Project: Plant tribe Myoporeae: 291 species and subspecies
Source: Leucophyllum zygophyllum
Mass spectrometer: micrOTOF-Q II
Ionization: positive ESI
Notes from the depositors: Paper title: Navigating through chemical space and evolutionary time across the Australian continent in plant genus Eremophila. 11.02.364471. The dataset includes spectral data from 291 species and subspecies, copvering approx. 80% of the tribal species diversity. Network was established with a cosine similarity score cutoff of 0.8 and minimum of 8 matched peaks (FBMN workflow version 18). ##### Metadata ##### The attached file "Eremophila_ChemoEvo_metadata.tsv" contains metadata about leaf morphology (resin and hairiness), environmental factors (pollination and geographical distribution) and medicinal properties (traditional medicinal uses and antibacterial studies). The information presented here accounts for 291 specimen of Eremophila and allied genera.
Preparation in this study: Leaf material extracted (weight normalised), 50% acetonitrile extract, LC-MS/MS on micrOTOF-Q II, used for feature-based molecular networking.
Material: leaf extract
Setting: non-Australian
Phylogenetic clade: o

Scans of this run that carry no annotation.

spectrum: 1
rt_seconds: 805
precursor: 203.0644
mz: [102.046, 103.051, 115.055, 117.070, 130.042, 145.065, 146.064, 155.060, 157.065, 158.070, 172.053, 172.086, 173.056, 188.048]
intensity: [2546, 1445, 10000, 5259, 4148, 9146, 1414, 2214, 3845, 1747, 2266, 1642, 2983, 5249]

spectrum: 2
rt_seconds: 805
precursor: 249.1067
mz: [145.064, 151.075, 152.076, 158.073, 159.043, 159.079, 172.091, 174.068, 175.072, 188.084, 189.090, 201.092, 202.094, 203.104]
intensity: [629, 6436, 759, 2283, 1378, 1459, 1079, 6685, 1159, 1004, 10000, 3916, 1729, 1459]

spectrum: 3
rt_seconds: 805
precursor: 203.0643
mz: [102.050, 115.055, 116.055, 117.069, 130.040, 143.047, 145.064, 146.064, 155.059, 157.065, 158.069, 172.053, 173.059, 188.048]
intensity: [1588, 7871, 1698, 6685, 3225, 2222, 10000, 1769, 2020, 3176, 1829, 2825, 2734, 5840]

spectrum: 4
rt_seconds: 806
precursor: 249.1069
mz: [146.070, 151.076, 158.071, 159.041, 172.090, 173.059, 174.067, 175.075, 188.083, 189.090, 190.096, 201.091, 202.097, 203.103]
intensity: [1100, 6333, 1383, 928, 1833, 1006, 5781, 917, 2333, 10000, 1389, 4316, 1672, 1855]

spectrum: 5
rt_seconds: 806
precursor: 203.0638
mz: [115.055, 117.071, 130.041, 130.065, 143.048, 145.063, 155.060, 157.064, 158.064, 172.054, 173.057, 188.044, 188.084, 203.067]
intensity: [10000, 7734, 3037, 1733, 1743, 8789, 2625, 2842, 2922, 2964, 2688, 6392, 2102, 1815]

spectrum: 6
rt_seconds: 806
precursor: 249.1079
mz: [129.067, 151.076, 157.065, 158.073, 159.042, 172.088, 174.067, 175.072, 188.081, 189.092, 190.092, 201.091, 202.096, 203.105]
intensity: [1305, 8813, 1187, 2473, 1539, 3008, 10000, 1350, 3162, 9546, 1730, 4829, 3079, 2174]

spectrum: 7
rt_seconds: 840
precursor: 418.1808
mz: [151.076, 165.055, 189.095, 201.089, 203.071, 215.074, 217.083, 219.105, 231.100, 335.123, 353.134, 353.186, 365.132, 366.134]
intensity: [10000, 6572, 1626, 2014, 3579, 1278, 1647, 1381, 1176, 1135, 2280, 1401, 2986, 1084]

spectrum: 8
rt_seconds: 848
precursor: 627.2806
mz: [627.288]
intensity: [10000]

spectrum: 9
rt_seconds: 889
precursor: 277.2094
mz: [67.055, 69.069, 77.038, 79.054, 81.071, 91.054, 93.070, 94.075, 95.085, 107.086, 109.102, 119.085, 121.101, 135.117]
intensity: [1498, 1245, 1207, 5840, 1909, 2059, 10000, 898, 2139, 4023, 1128, 1104, 3018, 1919]

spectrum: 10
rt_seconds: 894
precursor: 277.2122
mz: [67.056, 69.070, 79.053, 81.070, 91.054, 93.070, 95.086, 105.072, 107.085, 108.093, 119.086, 121.103, 135.122, 149.134]
intensity: [1909, 1157, 6060, 2830, 1877, 10000, 1545, 1149, 4255, 737, 721, 2908, 1830, 768]

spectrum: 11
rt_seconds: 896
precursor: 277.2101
mz: [67.055, 69.070, 77.039, 79.054, 81.069, 91.054, 93.069, 94.073, 95.086, 105.070, 107.085, 109.103, 121.102, 135.117]
intensity: [2367, 1025, 2063, 8242, 3406, 4077, 10000, 1351, 2144, 1168, 4036, 1217, 3352, 3381]

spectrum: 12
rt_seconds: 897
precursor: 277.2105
mz: [67.054, 69.070, 77.038, 79.054, 81.069, 91.055, 93.070, 95.085, 105.068, 107.086, 109.101, 119.084, 121.100, 135.116]
intensity: [1598, 1266, 1533, 5859, 2595, 2108, 10000, 2537, 1046, 3472, 1451, 799, 3267, 2764]

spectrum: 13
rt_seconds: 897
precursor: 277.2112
mz: [67.054, 77.039, 79.054, 81.070, 91.053, 93.070, 95.087, 105.071, 107.085, 109.100, 119.085, 121.101, 133.099, 135.117]
intensity: [1638, 993, 6279, 2252, 3015, 10000, 1531, 1216, 3066, 738, 1184, 2153, 937, 1965]

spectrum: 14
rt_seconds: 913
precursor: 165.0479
mz: [77.037, 77.069, 79.054, 81.031, 91.056, 92.026, 95.046, 105.043, 107.047, 108.051, 120.019, 135.043, 150.031, 165.052]
intensity: [10000, 547, 5771, 906, 657, 2397, 746, 1204, 2119, 597, 1652, 965, 1781, 1115]

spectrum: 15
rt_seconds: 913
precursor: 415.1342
mz: [165.055, 166.060, 181.050, 203.070, 215.072, 217.087, 233.080, 245.080, 367.120, 379.114]
intensity: [10000, 796, 538, 1493, 1582, 962, 351, 565, 636, 485]

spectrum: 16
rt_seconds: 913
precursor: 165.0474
mz: [63.025, 65.040, 67.015, 77.038, 78.042, 79.054, 91.057, 92.026, 95.050, 105.047, 107.049, 120.021, 135.044, 150.032]
intensity: [346, 411, 304, 10000, 572, 4785, 387, 1234, 1335, 1251, 1055, 1007, 1025, 1031]

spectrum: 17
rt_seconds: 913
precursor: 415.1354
mz: [165.055, 166.058, 181.050, 191.070, 203.069, 215.071, 217.085, 245.079, 327.086, 367.112, 379.117]
intensity: [10000, 963, 474, 333, 1462, 1488, 1276, 836, 419, 742, 620]

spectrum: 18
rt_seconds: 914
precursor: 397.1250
mz: [165.055, 203.075, 215.070, 216.081, 245.081, 306.085, 321.112, 326.076, 327.087, 336.095, 348.102, 349.101, 367.117, 379.112]
intensity: [9082, 1086, 10000, 1366, 3521, 1237, 1203, 1646, 1249, 1053, 1759, 1399, 1604, 2603]

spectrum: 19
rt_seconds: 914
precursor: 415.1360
mz: [165.055, 166.058, 181.048, 191.069, 203.070, 215.071, 217.087, 245.080, 349.103, 367.117, 379.116]
intensity: [10000, 771, 568, 400, 1381, 1475, 815, 602, 420, 450, 721]

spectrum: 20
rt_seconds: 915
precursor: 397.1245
mz: [165.054, 203.069, 215.069, 216.074, 217.085, 245.080, 321.111, 326.078, 327.083, 348.101, 349.106, 364.098, 367.117, 379.118]
intensity: [10000, 1318, 8408, 1466, 1393, 2098, 1202, 1667, 1536, 1676, 1757, 1443, 1191, 3164]

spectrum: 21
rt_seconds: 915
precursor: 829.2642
mz: [165.055, 203.071, 215.069, 217.087, 233.081, 234.084, 245.077, 263.092, 264.095, 367.132, 379.120, 397.127, 398.135, 415.136]
intensity: [2703, 506, 516, 411, 5210, 654, 506, 10000, 1359, 439, 540, 7910, 1664, 518]

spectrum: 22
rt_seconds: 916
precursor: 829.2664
mz: [165.056, 181.051, 203.070, 215.071, 233.081, 234.082, 245.082, 263.092, 264.095, 367.115, 379.118, 397.129, 398.129, 415.142]
intensity: [3074, 309, 807, 457, 5537, 1083, 469, 10000, 1401, 479, 896, 7749, 1556, 582]

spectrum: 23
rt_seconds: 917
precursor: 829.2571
mz: [165.054, 203.070, 215.071, 217.086, 233.082, 263.092, 264.089, 367.130, 379.109, 397.128, 398.135, 399.136, 415.133, 416.144]
intensity: [2783, 484, 688, 755, 4756, 10000, 1567, 519, 795, 8887, 1759, 706, 981, 462]

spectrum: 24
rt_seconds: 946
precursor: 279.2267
mz: [67.054, 68.060, 69.070, 81.069, 82.073, 83.082, 93.070, 95.085, 107.085, 109.101, 123.116, 133.103, 135.116, 159.135]
intensity: [6997, 894, 1154, 10000, 863, 613, 1964, 7036, 915, 2183, 1611, 665, 988, 634]

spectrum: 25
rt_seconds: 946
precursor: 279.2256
mz: [67.054, 68.056, 69.070, 79.055, 81.070, 82.074, 83.084, 93.073, 95.085, 105.069, 107.088, 109.102, 121.105, 123.113]
intensity: [7642, 809, 629, 944, 10000, 602, 828, 1412, 7339, 612, 989, 2778, 809, 1052]

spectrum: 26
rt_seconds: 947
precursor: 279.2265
mz: [67.053, 69.065, 79.052, 81.070, 82.072, 93.073, 95.085, 96.088, 107.088, 109.102, 123.116, 131.085, 135.116, 145.097]
intensity: [9893, 805, 1038, 9390, 724, 1440, 10000, 814, 948, 2003, 1342, 1020, 1556, 1064]

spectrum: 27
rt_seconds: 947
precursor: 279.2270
mz: [65.040, 67.054, 79.055, 81.069, 83.086, 93.071, 95.086, 96.089, 107.084, 109.103, 119.085, 123.117, 135.119, 137.130]
intensity: [635, 7842, 1865, 10000, 601, 908, 8276, 772, 820, 2445, 622, 1284, 615, 635]

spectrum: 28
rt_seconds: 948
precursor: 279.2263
mz: [67.054, 69.071, 79.053, 81.069, 82.072, 93.074, 95.085, 105.069, 107.086, 109.103, 121.101, 123.121, 131.084, 135.121]
intensity: [7007, 863, 1858, 10000, 784, 1100, 6157, 751, 1305, 2754, 679, 784, 896, 876]

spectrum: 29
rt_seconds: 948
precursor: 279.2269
mz: [67.054, 79.054, 81.069, 82.073, 83.084, 93.071, 95.086, 107.089, 109.101, 119.083, 121.101, 123.117, 135.121, 147.117]
intensity: [6357, 1393, 10000, 818, 482, 1710, 8452, 1155, 2322, 440, 1161, 800, 385, 409]

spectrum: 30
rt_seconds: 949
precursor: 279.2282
mz: [65.041, 67.054, 69.073, 79.053, 81.070, 83.086, 93.070, 95.087, 96.091, 107.084, 109.103, 119.082, 123.118, 135.117]
intensity: [875, 10000, 770, 1599, 9971, 1099, 2362, 9702, 1061, 1203, 2040, 718, 1091, 785]

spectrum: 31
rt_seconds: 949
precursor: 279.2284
mz: [65.038, 67.054, 69.068, 79.054, 81.070, 91.057, 93.071, 95.087, 107.085, 109.064, 109.101, 121.101, 123.117, 135.118]
intensity: [999, 9321, 910, 2058, 10000, 671, 760, 6934, 843, 806, 1962, 731, 1327, 798]

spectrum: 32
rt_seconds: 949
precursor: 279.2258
mz: [67.054, 68.060, 69.069, 79.054, 81.069, 82.072, 83.085, 93.071, 95.085, 107.084, 109.102, 121.099, 123.077, 123.115]
intensity: [6313, 449, 616, 527, 10000, 449, 511, 1100, 5508, 1153, 1805, 1017, 475, 834]

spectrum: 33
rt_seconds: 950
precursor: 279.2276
mz: [67.054, 69.068, 79.054, 81.069, 83.082, 95.086, 96.090, 105.069, 107.085, 109.102, 123.115, 131.083, 135.114, 145.099]
intensity: [6362, 928, 832, 10000, 694, 5298, 804, 776, 1320, 2874, 1581, 880, 818, 612]

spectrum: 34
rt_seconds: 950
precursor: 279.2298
mz: [67.053, 79.054, 81.070, 82.072, 93.071, 95.086, 96.086, 107.085, 109.100, 121.104, 123.117, 147.124, 149.092, 173.120]
intensity: [8159, 1040, 10000, 696, 1411, 9824, 743, 919, 3054, 594, 1671, 668, 761, 678]

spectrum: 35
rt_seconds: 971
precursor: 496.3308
mz: [104.107, 105.109, 184.074, 185.074, 478.317]
intensity: [7241, 385, 10000, 834, 522]

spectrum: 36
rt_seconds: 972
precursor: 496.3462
mz: [60.083, 86.094, 104.107, 105.109, 165.080, 184.075, 185.075, 199.035, 313.277, 419.467, 478.335, 496.342]
intensity: [635, 1393, 8447, 529, 476, 10000, 520, 476, 662, 476, 1111, 4956]

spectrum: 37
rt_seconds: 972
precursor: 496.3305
mz: [86.097, 104.107, 184.073, 185.078, 258.117, 478.331]
intensity: [851, 7271, 10000, 403, 455, 470]

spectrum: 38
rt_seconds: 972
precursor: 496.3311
mz: [86.096, 104.106, 105.109, 184.074, 185.072, 258.124, 420.235, 478.327, 479.335]
intensity: [524, 8843, 837, 10000, 800, 613, 479, 396, 456]

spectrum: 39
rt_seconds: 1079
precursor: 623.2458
mz: [277.234, 563.253, 573.217, 577.273, 605.237, 606.227, 606.315, 623.246]
intensity: [510, 529, 595, 529, 1473, 1010, 519, 10000]

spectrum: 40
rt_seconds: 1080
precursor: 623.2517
mz: [546.214, 563.216, 596.275, 605.227, 606.227, 623.252]
intensity: [404, 468, 485, 1866, 1139, 10000]

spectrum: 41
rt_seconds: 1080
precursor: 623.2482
mz: [517.225, 545.231, 605.232, 606.260, 623.247]
intensity: [410, 691, 2434, 884, 10000]

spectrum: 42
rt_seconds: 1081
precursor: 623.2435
mz: [545.235, 562.212, 563.221, 605.246, 606.238, 623.251]
intensity: [970, 476, 609, 1799, 635, 10000]

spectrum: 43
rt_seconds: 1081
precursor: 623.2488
mz: [546.233, 564.222, 605.235, 606.240, 607.286, 623.252]
intensity: [378, 409, 2128, 886, 492, 10000]

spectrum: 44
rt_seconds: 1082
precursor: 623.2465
mz: [545.231, 605.242, 606.243, 623.243]
intensity: [558, 1090, 1055, 10000]

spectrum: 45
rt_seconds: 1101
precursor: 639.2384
mz: [207.120, 535.211, 552.233, 552.301, 579.216, 621.233, 622.230, 639.244]
intensity: [553, 512, 522, 819, 768, 1044, 563, 10000]

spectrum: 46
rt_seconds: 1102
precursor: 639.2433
mz: [347.777, 535.232, 552.232, 553.262, 568.370, 579.233, 580.235, 593.220, 621.270, 639.243]
intensity: [582, 928, 1046, 498, 574, 836, 540, 515, 498, 10000]

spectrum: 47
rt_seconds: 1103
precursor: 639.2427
mz: [535.232, 536.303, 536.382, 552.243, 553.241, 621.223, 621.284, 639.247]
intensity: [521, 502, 502, 473, 685, 1438, 917, 10000]

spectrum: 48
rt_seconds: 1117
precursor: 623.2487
mz: [473.242, 545.272, 563.218, 605.240, 606.238, 607.341, 623.246]
intensity: [418, 517, 372, 4187, 1816, 388, 10000]

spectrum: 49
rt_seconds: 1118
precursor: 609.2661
mz: [95.081, 163.089, 609.270]
intensity: [446, 437, 10000]

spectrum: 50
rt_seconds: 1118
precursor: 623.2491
mz: [545.217, 545.309, 546.226, 563.222, 573.231, 573.327, 605.241, 606.236, 607.234, 623.249]
intensity: [436, 371, 256, 286, 276, 316, 3398, 1404, 361, 10000]

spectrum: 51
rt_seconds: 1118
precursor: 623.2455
mz: [517.272, 545.224, 563.336, 573.212, 605.238, 605.323, 606.238, 623.252]
intensity: [250, 611, 255, 521, 4207, 1187, 1407, 10000]

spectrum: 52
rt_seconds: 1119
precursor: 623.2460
mz: [545.216, 546.221, 573.203, 573.295, 605.239, 606.258, 607.245, 623.248]
intensity: [854, 548, 753, 286, 3953, 1694, 534, 10000]

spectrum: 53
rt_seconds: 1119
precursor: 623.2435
mz: [545.224, 546.247, 564.302, 573.210, 605.235, 606.244, 607.239, 623.249]
intensity: [820, 367, 270, 440, 3779, 1338, 426, 10000]

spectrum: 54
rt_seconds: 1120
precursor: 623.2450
mz: [527.733, 545.217, 546.233, 564.284, 573.221, 595.255, 605.238, 606.241, 607.249, 608.224, 620.437, 623.249]
intensity: [258, 834, 408, 276, 421, 385, 4880, 1880, 589, 294, 222, 10000]

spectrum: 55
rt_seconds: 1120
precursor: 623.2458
mz: [545.206, 546.215, 563.233, 564.277, 573.206, 574.211, 575.272, 605.246, 605.338, 605.513, 606.240, 606.323, 607.327, 623.248]
intensity: [755, 249, 306, 257, 596, 249, 229, 3264, 849, 245, 1249, 576, 384, 10000]

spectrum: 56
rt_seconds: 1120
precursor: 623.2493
mz: [545.226, 573.214, 595.344, 605.241, 606.230, 607.245, 623.249]
intensity: [687, 442, 223, 3262, 1040, 464, 10000]

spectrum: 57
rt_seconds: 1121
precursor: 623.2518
mz: [229.127, 545.231, 546.219, 563.207, 573.202, 595.268, 605.238, 605.362, 606.244, 607.253, 623.248]
intensity: [283, 450, 649, 508, 445, 340, 4243, 434, 1586, 549, 10000]

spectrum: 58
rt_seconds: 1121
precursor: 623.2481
mz: [387.262, 499.217, 545.229, 546.218, 563.319, 573.222, 574.254, 595.306, 605.243, 606.243, 607.247, 623.254]
intensity: [494, 291, 494, 415, 341, 553, 287, 277, 3413, 1299, 311, 10000]

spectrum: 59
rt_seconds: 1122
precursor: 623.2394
mz: [489.302, 545.202, 546.223, 562.317, 563.222, 564.241, 573.207, 605.237, 606.242, 607.235, 610.539]
intensity: [764, 1064, 1559, 764, 794, 794, 1214, 10000, 2923, 1109, 749]

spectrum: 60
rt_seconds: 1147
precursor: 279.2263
mz: [65.038, 67.055, 69.069, 79.053, 81.069, 83.086, 93.067, 95.086, 105.087, 109.101, 110.101, 121.099, 123.117, 145.098]
intensity: [551, 8506, 884, 938, 10000, 496, 1263, 6162, 1016, 2883, 535, 535, 1830, 643]

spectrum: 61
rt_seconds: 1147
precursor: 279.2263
mz: [67.053, 68.056, 69.070, 79.055, 81.070, 83.087, 93.072, 95.085, 105.073, 109.102, 121.098, 123.118, 135.124, 137.132]
intensity: [7891, 881, 1283, 493, 10000, 486, 1057, 7793, 676, 4644, 1234, 2664, 761, 980]

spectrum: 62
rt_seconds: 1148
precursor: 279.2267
mz: [67.054, 69.071, 79.058, 81.069, 83.090, 85.061, 93.069, 95.086, 96.089, 109.102, 110.110, 119.087, 121.107, 123.118]
intensity: [7979, 756, 665, 10000, 723, 873, 1455, 9790, 1189, 4438, 906, 956, 831, 1829]

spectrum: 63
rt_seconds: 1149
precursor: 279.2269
mz: [67.054, 69.068, 79.056, 81.069, 93.070, 95.086, 107.086, 109.101, 121.102, 123.120, 131.087, 135.116, 137.135, 141.087]
intensity: [8442, 1815, 1450, 10000, 1228, 9771, 952, 6274, 1361, 1307, 765, 908, 1210, 739]

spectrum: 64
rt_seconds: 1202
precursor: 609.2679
mz: [591.283, 609.270]
intensity: [1305, 10000]

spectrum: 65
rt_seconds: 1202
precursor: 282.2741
mz: [69.069, 71.085, 81.069, 83.087, 95.087, 97.063, 97.103, 100.076, 107.086, 109.101, 111.079, 114.089, 121.101, 149.132]
intensity: [10000, 2681, 3694, 7974, 3604, 2715, 7866, 3660, 2113, 2236, 2469, 2759, 2236, 1958]

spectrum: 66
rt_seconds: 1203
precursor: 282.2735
mz: [69.069, 71.086, 81.068, 83.085, 86.062, 95.086, 97.066, 97.101, 100.076, 107.083, 111.080, 114.093, 121.100, 135.116]
intensity: [7739, 2444, 2411, 10000, 1882, 3923, 1924, 6807, 3550, 2288, 2007, 2271, 1998, 1503]

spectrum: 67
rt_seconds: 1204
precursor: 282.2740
mz: [69.069, 71.083, 79.054, 81.070, 83.085, 86.059, 93.070, 95.088, 97.064, 97.102, 100.076, 107.085, 111.081, 114.089]
intensity: [8701, 3313, 1799, 3333, 10000, 3140, 2063, 3660, 2612, 7896, 2612, 2449, 2246, 2267]

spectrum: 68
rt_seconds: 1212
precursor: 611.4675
mz: [117.068, 133.097, 259.197, 333.241, 335.240, 550.245, 578.242, 591.251, 591.314, 592.266, 592.347, 609.270, 609.480, 611.460]
intensity: [668, 488, 727, 685, 865, 488, 522, 805, 514, 1917, 676, 10000, 634, 2561]

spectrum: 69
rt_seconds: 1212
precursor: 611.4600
mz: [69.074, 81.069, 173.138, 259.205, 333.243, 334.172, 335.260, 373.256, 503.195, 529.320, 578.248, 592.267, 609.271, 611.464]
intensity: [516, 949, 526, 816, 526, 526, 929, 506, 557, 629, 537, 908, 10000, 2116]

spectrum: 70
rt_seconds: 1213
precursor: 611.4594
mz: [95.086, 149.125, 231.247, 241.189, 259.201, 333.248, 335.256, 520.438, 550.266, 578.298, 591.274, 592.282, 609.269, 611.462]
intensity: [947, 1000, 790, 790, 1737, 947, 1659, 921, 803, 737, 908, 1079, 10000, 4000]

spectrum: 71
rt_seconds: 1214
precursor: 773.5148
mz: [241.214, 259.210, 260.212, 333.244, 335.257, 336.256, 593.444, 594.449, 611.468, 612.469, 613.471, 737.507, 755.535, 773.508]
intensity: [708, 3115, 1144, 1144, 2603, 741, 751, 686, 10000, 3650, 926, 839, 883, 1929]

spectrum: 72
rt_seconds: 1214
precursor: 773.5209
mz: [184.073, 259.207, 261.221, 267.220, 307.183, 333.251, 335.259, 593.450, 611.469, 612.470, 613.467, 719.502, 756.540, 773.523]
intensity: [978, 2239, 935, 630, 620, 1130, 3564, 1207, 10000, 5044, 1576, 663, 956, 2305]

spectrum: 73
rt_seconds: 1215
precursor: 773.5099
mz: [167.081, 241.202, 257.187, 259.201, 333.260, 335.252, 353.269, 387.274, 593.454, 611.457, 612.472, 613.464, 756.520, 773.518]
intensity: [711, 840, 690, 1757, 1142, 3999, 550, 646, 981, 10000, 3728, 1433, 614, 1768]

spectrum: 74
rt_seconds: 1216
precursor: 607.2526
mz: [475.407, 531.233, 543.873, 548.240, 607.261]
intensity: [665, 704, 639, 665, 10000]

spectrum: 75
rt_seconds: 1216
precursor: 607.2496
mz: [547.224, 547.272, 607.254]
intensity: [468, 484, 10000]

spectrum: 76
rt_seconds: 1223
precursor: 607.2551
mz: [547.209, 607.255]
intensity: [445, 10000]

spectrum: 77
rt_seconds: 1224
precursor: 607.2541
mz: [303.241, 416.357, 547.229, 607.254]
intensity: [379, 455, 599, 10000]

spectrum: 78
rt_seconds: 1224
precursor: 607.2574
mz: [547.226, 547.311, 548.236, 592.928, 597.138, 607.258]
intensity: [412, 248, 219, 240, 223, 10000]

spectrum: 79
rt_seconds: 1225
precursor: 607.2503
mz: [547.232, 607.254]
intensity: [500, 10000]

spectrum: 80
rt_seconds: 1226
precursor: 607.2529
mz: [480.362, 547.233, 607.254]
intensity: [202, 370, 10000]

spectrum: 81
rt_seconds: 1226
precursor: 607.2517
mz: [547.232, 607.252]
intensity: [278, 10000]

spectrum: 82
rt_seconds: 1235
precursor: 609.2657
mz: [549.246, 591.253, 592.258, 607.294, 609.268]
intensity: [380, 1497, 428, 450, 10000]

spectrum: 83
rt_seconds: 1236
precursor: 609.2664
mz: [493.192, 531.235, 532.261, 550.255, 559.230, 560.240, 591.260, 592.268, 609.269]
intensity: [105, 174, 191, 130, 165, 159, 1578, 402, 10000]

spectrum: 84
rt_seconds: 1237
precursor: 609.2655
mz: [477.223, 531.227, 549.270, 550.280, 550.526, 559.239, 560.226, 577.237, 591.253, 592.256, 592.432, 593.267, 609.268]
intensity: [53, 101, 53, 80, 51, 138, 122, 65, 1209, 378, 51, 243, 10000]

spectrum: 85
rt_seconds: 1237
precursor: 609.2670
mz: [504.820, 531.242, 531.318, 532.235, 549.241, 559.234, 577.267, 591.260, 592.261, 593.259, 609.271]
intensity: [56, 145, 77, 69, 56, 167, 65, 1155, 499, 122, 10000]

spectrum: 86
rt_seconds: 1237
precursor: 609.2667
mz: [531.243, 532.250, 559.234, 560.258, 577.237, 591.257, 592.267, 593.268, 609.270]
intensity: [168, 57, 121, 62, 59, 1047, 385, 58, 10000]

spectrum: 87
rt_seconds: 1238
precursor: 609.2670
mz: [531.236, 549.246, 559.230, 591.259, 592.262, 593.262, 609.269]
intensity: [128, 50, 105, 1085, 400, 75, 10000]

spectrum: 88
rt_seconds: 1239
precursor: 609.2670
mz: [531.240, 559.230, 591.260, 592.261, 593.261, 609.268]
intensity: [135, 118, 1061, 409, 51, 10000]

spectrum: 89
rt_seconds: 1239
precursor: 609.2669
mz: [531.237, 559.232, 591.257, 592.263, 609.269]
intensity: [115, 108, 1183, 393, 10000]

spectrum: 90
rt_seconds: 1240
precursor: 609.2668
mz: [531.236, 559.240, 591.260, 592.263, 593.265, 609.270]
intensity: [151, 91, 1132, 386, 74, 10000]

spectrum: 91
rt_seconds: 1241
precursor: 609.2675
mz: [531.238, 532.243, 559.231, 591.260, 592.263, 593.266, 609.270]
intensity: [154, 57, 133, 1120, 414, 85, 10000]
